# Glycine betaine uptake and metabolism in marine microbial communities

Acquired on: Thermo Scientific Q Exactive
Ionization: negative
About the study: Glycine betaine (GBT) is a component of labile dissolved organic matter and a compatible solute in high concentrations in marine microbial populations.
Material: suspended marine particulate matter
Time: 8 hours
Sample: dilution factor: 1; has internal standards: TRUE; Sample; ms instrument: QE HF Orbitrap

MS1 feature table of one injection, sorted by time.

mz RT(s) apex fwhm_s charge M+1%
144.0557 529 1.7e5 15 - -
180.9256 529 1.4e5 6 - -
211.7858 529 1.4e5 6 - -
213.7836 530 2.9e5 6 - -
256.2363 530 9.2e4 7 - -
138.8743 531 4.0e5 9 - -
123.9010 531 3.9e5 16 - -
186.0779 531 3.1e5 8 - -
68.0130 531 2.7e5 15 - -
136.8765 531 2.6e5 11 - -
215.7813 531 1.7e5 6 - -
348.8699 531 1.4e5 11 - -
134.8642 532 3.3e5 5 - -
140.8716 532 1.1e5 11 - -
138.0187 533 1.8e5 97 - -
164.0345 533 1.7e5 53 - -
60.9566 534 2.7e5 17 - -
257.9392 534 2.0e5 38 - -
132.8992 534 1.5e5 32 - -
173.8282 534 1.4e5 10 - -
87.0076 534 9.0e4 5 - -
171.8307 535 4.2e5 18 - -
119.9459 536 1.2e5 12 - -
168.8354 537 2.0e5 13 - -
182.9294 537 1.9e5 9 - -
227.9949 537 1.7e5 8 - -
96.9106 537 8.1e4 6 - -
61.0271 538 2.4e5 23 - -
111.0552 538 1.7e5 12 - -
243.1238 538 1.6e5 8 - -
164.8387 539 1.8e5 10 - -
172.8299 539 1.3e5 19 - -
151.0253 540 3.7e5 13 - -
170.8325 540 2.8e5 18 - -
137.8909 540 1.2e5 23 - -
156.0424 540 1.0e5 7 - -
128.8996 541 1.8e5 18 - -
159.9046 541 1.7e5 17 - -
171.1384 541 1.5e5 41 - -
208.0612 541 1.2e5 18 - -
326.7598 541 1.1e5 13 - -
199.1699 541 1.1e5 23 - -
256.0595 541 1.1e5 7 - -
293.1760 542 1.6e5 38 - -
208.9344 542 1.4e5 22 - -
187.0970 542 9.9e4 19 - -
146.0450 543 1.8e5 12 - -
60.8696 543 4.9e5 14 - -
150.8857 543 2.6e5 23 - -
112.9220 543 1.7e5 15 - -
162.8417 543 1.7e5 15 - -
322.7402 543 1.1e5 13 - -
266.8041 544 1.9e5 18 - -
227.9913 544 1.8e5 25 - -
146.0239 544 9.0e4 23 - -
135.8938 545 3.7e5 30 - -
61.0169 545 3.2e5 6 - -
270.7983 545 2.4e5 15 - -
60.9667 545 2.3e5 21 - -
320.7430 545 1.1e5 12 - -
169.0974 545 8.1e4 15 - -
268.8012 546 3.6e5 18 - -
130.0401 546 3.5e5 8 - -
152.8828 546 3.2e5 24 - -
136.8621 546 3.2e5 77 - -
180.8590 546 2.1e5 45 - -
210.8421 546 1.8e5 22 - -
188.0923 546 1.7e5 19 - -
175.0616 546 1.5e5 20 - -
328.7571 546 1.3e5 15 - -
131.9979 546 1.1e5 10 - -
242.1037 546 1.1e5 14 - -
256.2365 546 9.4e4 21 - -
262.7842 547 2.5e5 18 - -
101.0233 547 8.8e4 7 - -
264.7813 548 1.6e5 23 - -
157.0511 549 2.7e5 21 - -
346.8915 549 2.0e5 21 - -
204.8250 549 1.9e5 17 - -
260.7871 549 1.5e5 20 - -
174.8603 549 1.4e5 35 - -
114.0185 549 1.1e5 15 - -
182.8610 549 1.0e5 16 - -
185.0561 549 9.4e4 13 - -
177.8593 550 1.6e5 24 - -
156.9969 550 1.3e5 37 - -
60.9474 551 2.4e5 6 - -
133.8861 552 1.5e5 23 - -
186.0780 553 2.5e5 22 - -
124.0506 553 1.3e5 37 - -
202.8279 553 1.2e5 24 - -
177.0775 553 1.1e5 12 - -
96.0080 553 8.3e4 25 - -
182.8561 554 1.0e5 26 - -
201.1128 555 1.8e5 10 - -
272.7952 555 7.6e4 9 - -
60.9672 556 2.4e5 13 - -
107.0240 556 1.3e5 25 - -
60.9738 556 9.0e4 14 - -
96.9209 557 3.4e5 39 - -
118.0400 557 1.7e5 16 - -
268.9140 557 1.1e5 9 - -
206.8220 557 1.1e5 22 - -
176.8583 557 9.5e4 38 - -
93.0447 558 1.8e5 10 - -
227.9883 559 1.2e5 10 - -
286.8802 560 2.6e5 68 - -
74.9607 560 1.1e5 31 - -
196.0644 560 9.8e4 19 - -
129.0911 560 8.2e4 27 - -
137.0347 561 2.8e5 9 - -
68.0130 561 1.9e5 17 - -
122.0349 561 1.9e5 18 - -
197.8075 561 9.2e4 29 - -
198.0779 561 8.7e4 5 - -
212.9477 562 5.6e4 8 - -
346.8723 562 8.1e4 9 - -
128.0343 562 6.2e4 19 - -
228.0697 563 7.1e4 7 - -
92.9588 563 7.0e4 34 - -
193.0502 563 4.5e4 10 - -
60.9788 564 1.8e5 7 - -
116.9275 564 1.2e5 19 - -
179.8595 564 9.0e4 5 - -
115.0026 566 3.9e5 19 - -
246.0573 566 2.5e5 53 - -
71.0126 566 1.4e5 23 - -
121.0509 567 2.8e5 6 - -
148.0507 567 2.5e5 6 - -
163.0617 567 1.8e5 8 - -
99.0188 567 9.5e4 20 - -
256.0939 567 6.6e4 7 - -
145.0511 568 4.1e5 8 - -
131.0353 568 2.4e5 7 - -
288.8773 568 2.4e5 47 - -
282.0846 568 8.2e4 9 - -
100.0392 568 5.4e4 18 - -
248.0532 569 1.1e5 67 - -
198.0781 569 8.1e4 17 - -
124.1208 569 7.5e4 14 - -
157.0115 569 3.4e4 6 - -
318.0614 570 8.6e4 9 - -
215.0671 571 1.9e5 10 - -
60.9570 571 1.1e5 6 - -
270.9107 571 5.8e4 20 - -
61.0271 572 1.2e5 17 - -
61.9912 572 6.0e4 8 - -
150.8596 572 5.0e4 34 - -
61.0169 573 2.8e5 12 - -
114.0550 575 6.9e4 12 - -
346.8723 575 4.9e4 18 - -
150.8871 575 4.8e4 6 - -
152.9949 575 2.8e5 13 - -
131.0354 576 2.6e5 6 - -
173.0815 576 1.2e5 15 - -
114.0185 576 6.5e4 28 - -
116.0243 577 6.8e4 6 - -
133.0397 577 4.1e4 13 - -
60.8696 578 2.3e5 7 - -
179.8597 578 7.2e4 17 - -
187.0616 578 6.3e4 4 - -
146.0351 578 6.0e4 7 - -
152.8828 578 4.2e4 11 - -
61.0044 579 2.1e5 6 - -
163.9853 579 7.4e4 13 - -
412.1481 579 6.5e4 11 - -
99.0076 579 4.1e4 25 - -
182.0929 579 3.4e4 7 - -
217.1079 580 1.3e5 12 - -
99.9690 580 6.9e4 35 - -
171.0658 581 3.2e5 12 1 17
97.9720 581 1.4e5 45 - -
102.0549 581 4.8e4 12 - -
127.0754 582 1.2e5 10 - -
63.9913 582 7.2e4 22 - -
194.8035 582 4.2e4 35 - -
103.0389 582 3.3e4 6 - -
61.0085 583 4.6e4 11 - -
76.9688 583 3.6e4 7 - -
160.0618 583 2.2e4 7 - -
177.0774 585 4.9e4 14 - -
284.2682 586 4.8e4 6 - -
172.0067 586 4.1e4 22 - -
212.8958 586 3.9e4 12 - -
98.9729 587 1.2e5 55 - -
65.9972 587 8.1e4 16 - -
132.0292 587 6.9e4 14 - -
227.9870 587 6.8e4 21 - -
96.0080 587 4.9e4 6 - -
172.0278 587 4.1e4 16 - -
143.0704 587 2.9e4 20 - -
111.0189 588 4.8e4 16 - -
213.0735 588 3.9e4 7 - -
179.0344 588 3.4e4 12 - -
172.9253 588 3.9e4 19 - -
105.0182 589 5.3e4 12 - -
160.0508 589 3.3e4 12 - -
244.9853 589 2.7e4 7 - -
112.9845 590 2.3e5 42 - -
149.0446 590 2.1e5 14 - -
144.9690 590 7.6e4 18 - -
119.0339 590 6.3e4 12 - -
61.9913 590 5.9e4 9 - -
100.9700 590 5.1e4 25 - -
113.0233 590 3.7e4 17 - -
190.9360 590 3.3e4 12 - -
60.9829 591 3.1e5 8 - -
61.0168 591 1.6e5 6 - -
125.0961 591 3.9e4 9 - -
148.8905 592 7.8e4 40 - -
91.9656 592 3.8e4 10 - -
68.9945 592 3.7e4 6 - -
346.8719 592 3.7e4 6 - -
224.0385 592 3.0e4 6 - -
93.0440 593 5.8e4 9 - -
108.9187 593 5.5e4 18 - -
462.9900 593 4.6e4 16 - -
223.0740 593 4.4e4 11 - -
244.0827 594 3.9e5 12 1 12
354.9865 594 4.6e4 8 - -
61.0103 594 3.5e4 8 - -
125.8988 594 3.5e4 27 - -
289.0698 595 3.3e5 18 1 10
74.9390 595 3.1e5 20 - -
144.9690 595 1.1e5 10 - -
226.8685 595 1.1e5 33 - -
303.9800 595 7.5e4 9 - -
301.9828 595 6.3e4 17 - -
329.4832 595 4.8e4 11 - -
460.9931 595 2.5e4 5 - -
575.6787 595 2.3e4 8 - -
199.9698 596 4.1e4 12 - -
299.9858 596 3.7e4 10 - -
142.9720 597 3.0e5 17 - -
195.9757 597 2.9e5 17 - -
197.9728 597 1.8e5 11 - -
117.0182 597 1.4e5 30 - -
328.4846 597 3.9e4 12 - -
140.9749 598 3.2e5 16 - -
87.9715 598 2.6e5 16 - -
193.9786 598 2.4e5 15 - -
89.9685 598 1.7e5 18 - -
125.9454 598 6.9e4 21 - -
250.9765 598 5.0e4 15 - -
356.9832 598 4.9e4 9 - -
246.9823 598 4.6e4 16 - -
123.9483 599 8.5e4 13 - -
132.9213 599 6.2e4 33 - -
106.9216 599 4.9e4 15 - -
185.0820 600 2.9e4 5 - -
99.9247 600 3.5e4 4 - -
210.8991 601 1.2e5 31 - -
228.8656 601 1.1e5 41 - -
100.0029 601 6.9e4 30 - -
112.9981 602 3.3e5 68 - -
88.0028 602 2.9e5 31 - -
184.0068 602 2.3e5 97 - -
208.9023 602 1.8e5 32 - -
193.0502 602 3.9e4 8 - -
155.0107 602 3.5e4 8 - -
152.9950 603 3.0e5 8 - -
130.9243 603 1.1e5 45 - -
233.1547 603 5.7e4 12 - -
60.9671 604 1.3e5 6 - -
152.0014 604 1.2e5 18 - -
268.9139 604 8.3e4 6 - -
114.9006 604 7.9e4 10 - -
92.9588 604 7.7e4 10 - -
270.9103 604 6.2e4 6 - -
175.0717 604 5.7e4 7 - -
148.8629 605 5.0e5 7 - -
204.8249 605 2.9e5 4 - -
179.0555 605 2.5e5 10 - -
202.8280 605 1.2e5 5 - -
150.8596 605 6.7e4 4 - -
134.8826 606 3.2e5 7 - -
262.7842 606 2.5e5 4 - -
268.8012 606 2.4e5 4 - -
60.8696 606 2.3e5 8 - -
112.9220 606 2.0e5 8 - -
150.8857 606 1.9e5 4 - -
264.7812 606 1.6e5 5 - -
150.0664 606 1.4e5 7 - -
195.8105 606 1.1e5 6 - -
60.9778 606 1.0e5 7 - -
206.8220 606 1.0e5 4 - -
110.9249 607 3.1e5 9 - -
126.9025 607 2.5e5 45 - -
152.8828 607 2.4e5 5 - -
346.8916 607 1.8e5 3 - -
164.8386 607 1.6e5 4 - -
143.0452 607 1.4e5 5 - -
108.9363 607 1.3e5 13 - -
224.9718 607 1.0e5 6 - -
166.8347 607 9.2e4 5 - -
217.0482 608 5.2e5 6 - -
219.0454 608 2.1e5 6 - -
135.8938 608 2.0e5 8 - -
168.8355 608 2.0e5 6 - -
172.8298 608 1.9e5 5 - -
159.0661 608 1.9e5 7 - -
171.1383 608 1.7e5 58 - -
211.9764 608 1.6e5 4 - -
74.9607 608 1.5e5 13 - -
128.0344 608 7.7e4 6 - -
177.0774 608 6.6e4 12 - -
167.8360 609 5.9e5 5 - -
65.0133 609 5.1e5 4 - -
171.8306 609 4.3e5 5 - -
170.8325 609 3.6e5 6 - -
68.0130 609 3.5e5 6 - -
148.0507 609 3.5e5 6 - -
122.0349 609 3.4e5 5 - -
121.0509 609 3.0e5 7 - -
136.0506 609 2.6e5 7 - -
257.9392 609 2.3e5 8 - -
157.0511 609 2.3e5 7 - -
82.0286 609 2.0e5 8 - -
186.0780 609 1.9e5 10 - -
95.0239 609 1.8e5 9 - -
110.0348 609 1.6e5 6 - -
74.0235 609 1.4e5 5 - -
107.0240 609 1.3e5 5 - -
147.0667 609 1.3e5 13 - -
162.0665 609 1.2e5 7 - -
72.9919 609 1.2e5 9 - -
129.0911 609 1.1e5 24 - -
187.0612 609 1.0e5 5 - -
111.0553 609 1.0e5 8 - -
173.0819 609 9.1e4 7 - -
114.0186 609 8.5e4 7 - -
141.0004 609 7.8e4 12 - -
129.0547 610 1.4e5 14 - -
125.8989 611 2.4e5 15 - -
61.0099 611 1.3e5 10 - -
60.9740 611 1.2e5 7 - -
293.1762 611 9.5e4 15 - -
102.0549 611 8.1e4 10 - -
283.2644 612 5.2e5 98 - -
348.8700 613 1.7e5 17 - -
76.9688 613 1.2e5 5 - -
143.0704 613 9.0e4 13 - -
188.9538 613 7.6e4 5 - -
346.8722 613 2.4e5 15 - -
199.1699 614 1.2e5 8 - -
146.0238 614 1.1e5 15 - -
85.0283 615 2.1e5 20 - -
129.0183 616 5.9e5 12 - -
166.0535 616 4.9e5 48 - -
123.9010 616 4.5e5 97 - -
60.9566 616 2.9e5 34 - -
188.9947 616 1.9e5 12 - -
61.9980 616 1.8e5 11 - -
92.0494 616 1.3e5 28 - -
210.0591 618 1.6e5 38 - -
210.9534 618 1.2e5 7 - -
191.0556 619 4.0e5 14 - -
114.9351 619 2.1e5 6 - -
86.0235 619 2.1e5 9 - -
216.9704 619 1.5e5 15 - -
276.9257 619 1.0e5 7 - -
145.0510 620 6.3e5 5 - -
91.0290 620 5.5e5 5 - -
148.0507 620 3.6e5 10 - -
82.0286 620 3.4e5 8 - -
163.0616 620 3.1e5 6 - -
157.0511 620 2.8e5 15 - -
186.0779 620 2.6e5 15 - -
82.0399 620 2.5e5 11 - -
133.0510 620 2.4e5 21 - -
107.0240 620 1.7e5 14 - -
114.0185 620 1.6e5 15 - -
136.0323 620 1.1e5 9 - -
61.0168 621 3.1e5 17 - -
138.0187 621 1.4e5 20 - -
282.9428 622 1.1e5 11 - -
68.0130 623 2.9e5 10 - -
328.8794 623 1.5e5 40 - -
92.0242 623 4.1e5 4 - -
107.0433 623 2.7e5 22 - -
123.0553 623 2.5e5 10 - -
99.0188 623 1.6e5 21 - -
60.9782 624 1.9e5 31 - -
203.0922 625 2.1e5 13 - -
149.0449 625 1.7e5 13 - -
188.9538 625 1.1e5 18 - -
199.1699 625 1.0e5 17 - -
247.9119 626 1.6e5 5 - -
91.0209 627 2.4e5 111 - -
120.0557 628 3.6e5 6 - -
217.0481 628 3.3e5 17 - -
105.0447 628 3.1e5 10 - -
118.0400 628 3.1e5 4 - -
189.0774 628 1.8e5 8 - -
257.9390 628 1.4e5 5 - -
92.0242 629 3.2e5 6 - -
61.0047 629 3.0e5 5 - -
136.0506 629 2.6e5 8 - -
122.0349 629 2.4e5 14 - -
198.0781 629 1.2e5 6 - -
